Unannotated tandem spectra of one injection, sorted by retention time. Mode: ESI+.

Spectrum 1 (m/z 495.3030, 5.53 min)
97.9941=348
129.0161=162
171.0190=389
193.0411=200
225.0335=1000
227.0497=297
239.0501=942
251.0501=114
265.2380=181
292.2512=204
338.2585=217
435.2794=882
436.2843=233
495.2998=395

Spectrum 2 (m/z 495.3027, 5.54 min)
97.9939=203
142.0256=107
171.0184=425
193.0410=248
225.0336=596
227.0491=147
239.0500=994
240.0530=110
265.2379=184
292.2517=216
338.2593=268
389.2724=146
435.2795=1000
436.2827=306

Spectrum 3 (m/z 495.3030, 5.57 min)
97.9939=168
171.0180=434
193.0410=282
197.0367=84
221.0385=67
239.0501=1000
240.0540=126
265.2386=123
292.2523=141
338.2595=134
389.2713=74
407.2835=83
435.2802=457
436.2832=146

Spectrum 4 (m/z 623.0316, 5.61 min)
289.9308=49
331.9441=67
351.9524=62
393.9626=134
413.9699=114
415.9664=110
455.9843=115
457.9784=52
475.9893=192
477.9859=249
540.0040=742
541.0059=83
558.0140=238
623.0314=1000

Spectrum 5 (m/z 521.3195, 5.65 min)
97.9946=127
171.0185=393
184.0529=161
193.0411=246
197.0369=67
239.0502=1000
240.0530=138
318.2692=230
364.2764=230
365.2789=75
415.2890=135
433.3006=132
461.2962=959
462.2991=294

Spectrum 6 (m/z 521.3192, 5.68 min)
97.9950=102
137.0213=174
171.0180=417
184.0528=528
193.0418=233
211.0542=80
239.0497=1000
240.0540=98
318.2666=93
364.2798=106
433.2995=127
461.2941=409
462.3004=121
519.3393=79

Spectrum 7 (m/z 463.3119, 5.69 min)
97.9936=332
125.0079=81
135.0916=44
141.0418=36
153.0054=52
156.0405=74
171.0182=1000
172.0212=91
349.2754=80
375.2959=46
405.2622=66
417.3061=46
461.2897=34
463.3116=175

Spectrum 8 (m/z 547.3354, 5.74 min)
97.9938=83
168.0426=46
171.0185=378
193.0410=197
221.0384=48
239.0498=1000
240.0531=118
344.2841=135
390.2924=134
391.2938=47
441.3061=100
459.3160=67
487.3124=928
488.3156=292

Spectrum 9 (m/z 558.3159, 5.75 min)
113.0067=499
137.9933=201
208.0168=177
210.0332=1000
211.0370=171
291.2568=321
331.2538=628
335.1580=153
349.2658=238
403.2862=220
428.2729=223
429.2778=157
446.2831=217
558.3169=715

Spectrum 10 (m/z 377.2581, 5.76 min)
84.0164=50
95.0581=38
105.0411=86
130.9745=38
148.9888=45
151.0143=33
153.0420=36
157.0759=49
197.1122=42
252.1689=38
337.1940=138
338.1935=55
375.2869=35
377.2567=1000

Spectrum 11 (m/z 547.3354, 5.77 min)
97.9937=74
141.0413=40
171.0185=399
193.0410=200
197.0364=44
239.0501=1000
240.0536=118
344.2844=66
390.2925=65
441.3067=39
459.3167=138
460.3199=40
487.3127=434
488.3163=156

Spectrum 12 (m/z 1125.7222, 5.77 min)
256.2122=210
284.2101=316
496.3008=347
532.3310=475
595.3722=521
631.4020=483
696.4308=193
714.4423=1000
715.4442=369
842.5050=219
843.4891=622
844.4933=282
1108.6984=241
1125.7228=216

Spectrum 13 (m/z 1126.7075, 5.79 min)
256.2122=217
284.2094=363
496.2990=507
532.3320=426
595.3698=665
596.3738=223
631.4022=412
696.4306=226
714.4410=1000
715.4449=433
843.4875=724
844.4911=306
1108.6991=294
1126.7064=867

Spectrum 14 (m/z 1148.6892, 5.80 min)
491.2926=7
533.3304=9
582.8275=7
583.3276=7
595.3740=7
596.3653=6
599.5042=26
600.5104=12
736.4282=9
845.4945=10
1035.6039=7
1128.7096=11
1131.6884=7
1148.6882=1000

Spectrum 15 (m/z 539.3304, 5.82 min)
97.9940=247
100.0095=49
128.0079=37
129.0161=196
142.0254=103
154.0270=39
181.0399=112
225.0334=1000
226.0367=111
227.0491=330
239.0501=50
251.0510=255
461.2953=147
462.2985=49

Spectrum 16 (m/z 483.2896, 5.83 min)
81.0365=89
95.0558=93
97.9951=114
133.0749=98
151.0154=147
186.0201=107
199.0385=307
225.0378=116
226.0383=108
327.2208=96
465.3256=212
481.2877=103
481.3543=151
483.2895=1000

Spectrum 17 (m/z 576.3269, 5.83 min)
95.0565=177
113.0070=634
124.0129=240
138.9882=261
208.0165=1000
209.0225=431
210.0320=308
308.0385=461
322.0575=238
349.2643=168
379.2879=218
558.3171=544
559.3181=230
576.3255=331

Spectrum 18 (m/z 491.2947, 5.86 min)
97.9931=222
125.0080=135
141.0411=252
153.0061=143
171.0180=282
185.0351=1000
199.0511=158
211.0537=177
253.0685=212
367.2877=204
410.3210=178
435.3145=320
477.3277=394
491.2969=277

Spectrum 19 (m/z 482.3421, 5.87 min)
97.9941=61
116.0070=40
124.0495=49
142.0614=89
184.0764=147
202.0883=1000
203.0918=100
220.1005=96
225.0341=77
463.3111=73

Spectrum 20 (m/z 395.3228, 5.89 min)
69.0362=429
83.0545=594
157.0780=685
159.0936=560
171.0955=465
185.1122=496
197.1120=514
199.1287=571
209.1143=422
211.1299=1000
213.1463=444
225.1468=424
251.1641=761
253.1789=591

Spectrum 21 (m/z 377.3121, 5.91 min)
135.0906=128
149.1087=112
157.0777=1000
158.0827=142
159.0932=546
169.0791=102
197.1149=155
223.1295=129
235.1321=148
249.1495=208
250.1549=127
251.1620=160
375.2958=212
377.3123=505

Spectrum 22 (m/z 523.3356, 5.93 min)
97.9944=111
171.0185=331
184.0539=79
193.0410=159
239.0501=938
240.0530=109
293.2714=198
320.2841=147
349.2757=54
366.2919=227
367.2954=65
417.3065=106
463.3116=1000
464.3156=299

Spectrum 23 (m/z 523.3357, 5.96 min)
97.9941=107
171.0185=412
184.0532=100
193.0411=163
197.0361=61
239.0501=1000
240.0535=115
293.2711=98
320.2853=66
366.2912=88
417.3061=57
435.3154=99
463.3119=434
464.3145=119

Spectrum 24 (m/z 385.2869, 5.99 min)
107.0207=190
108.9997=113
109.0732=105
153.0299=143
279.2211=162
281.2372=199
296.2836=177
303.2193=1000
304.2255=247
307.2515=170
321.2314=910
322.2330=202
342.2938=100
383.2671=369

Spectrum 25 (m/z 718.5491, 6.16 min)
120.9391=233
245.2102=194
258.2271=264
262.2403=496
263.2224=224
280.2517=473
520.4698=297
538.4805=633
539.4852=226
575.5018=577
599.5049=733
600.5087=447
621.4842=1000
622.4920=475

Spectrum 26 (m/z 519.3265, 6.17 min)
104.0772=11
184.0533=63
395.2479=22
396.2477=10
427.2752=45
428.2762=12
455.2701=30
456.2848=9
459.3021=110
460.3062=51
487.2994=224
488.3013=61
489.3074=12
519.3260=1000

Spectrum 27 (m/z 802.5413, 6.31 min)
86.0650=94
146.9577=1000
184.0531=352
597.4869=227
598.4901=95
599.5030=100
619.4694=757
620.4736=332
621.4829=294
622.4886=94
743.4651=546
744.4684=235
745.4790=235
802.5403=794

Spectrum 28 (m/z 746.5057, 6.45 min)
129.9773=146
147.9898=502
184.0526=129
276.2569=72
466.2628=64
561.4853=1000
562.4892=378
563.4971=78
599.5041=66
603.5350=88
621.4830=60
639.4960=152
640.4986=68
746.5126=390

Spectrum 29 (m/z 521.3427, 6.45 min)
105.0417=83
123.0281=116
124.9728=93
184.0527=1000
225.0350=73
293.1682=65
337.2628=165
417.2123=90
461.3192=118
479.2598=88
489.3137=95
519.3207=71
519.3630=85
521.3438=660

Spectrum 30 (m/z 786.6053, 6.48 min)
184.0530=1000
185.0563=56
337.2637=32
599.5029=253
600.5062=115
645.5828=67
646.5848=34
786.6061=61

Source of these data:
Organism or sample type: Amanita muscaria subsp. flavivolvata
Mass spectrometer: impact HD
Study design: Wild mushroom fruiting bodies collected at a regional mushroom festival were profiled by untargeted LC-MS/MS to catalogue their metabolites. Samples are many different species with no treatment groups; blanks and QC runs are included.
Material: mushroom fruiting body tissue
Extract: methanol
Setting: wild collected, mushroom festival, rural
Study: Mount Pisgah Mushrooms 2019 Samples
Keywords: Mushrooms, Mount Pisgah
